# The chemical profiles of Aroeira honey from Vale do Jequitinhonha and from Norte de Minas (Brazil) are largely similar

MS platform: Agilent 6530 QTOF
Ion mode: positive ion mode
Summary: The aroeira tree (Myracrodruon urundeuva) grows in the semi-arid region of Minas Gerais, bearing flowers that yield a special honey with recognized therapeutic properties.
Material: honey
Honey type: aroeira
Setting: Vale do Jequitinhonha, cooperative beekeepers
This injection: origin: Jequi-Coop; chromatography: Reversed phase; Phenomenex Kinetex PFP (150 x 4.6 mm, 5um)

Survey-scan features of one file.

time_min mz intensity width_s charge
9.61 361.129 1.3e3 8 -
9.61 363.126 1.1e3 3 -
9.62 173.107 3.6e3 4 -
9.62 260.092 3.3e3 5 -
9.62 319.173 3.1e3 4 -
9.62 214.180 1.5e3 6 -
9.62 109.029 1.2e3 4 -
9.62 122.970 1.1e3 5 -
9.62 249.113 1.1e3 5 -
9.63 409.183 3.2e3 5 1
9.63 123.080 2.6e3 8 -
9.63 112.956 1.7e3 45 -
9.63 230.011 1.4e3 5 -
9.63 361.122 1.4e3 5 -
9.63 239.086 1.1e3 4 -
9.64 289.162 4.3e3 9 -
9.64 128.049 1.9e3 6 -
9.64 261.123 1.3e3 5 -
9.64 209.078 1.2e3 10 -
9.65 110.975 2.7e3 66 -
9.65 122.068 1.7e3 6 -
9.65 276.183 1.3e3 5 -
9.65 152.982 1.2e3 21 -
9.65 332.133 1.2e3 6 -
9.65 367.074 2.4e3 11 -
9.65 293.102 1.3e3 4 -
9.65 214.085 1.3e3 5 -
9.65 339.134 1.1e3 3 -
9.66 158.097 3.1e3 6 -
9.66 267.112 2.8e3 9 -
9.66 267.156 2.1e3 4 -
9.66 166.086 1.3e3 3 -
9.66 216.124 1.2e3 14 -
9.66 413.075 1.2e3 15 -
9.66 279.160 1.1e3 7 -
9.66 335.099 1.1e3 3 -
9.67 334.222 3.0e3 6 1
9.67 245.130 2.1e3 5 -
9.67 199.122 1.5e3 6 -
9.68 195.065 4.4e3 4 -
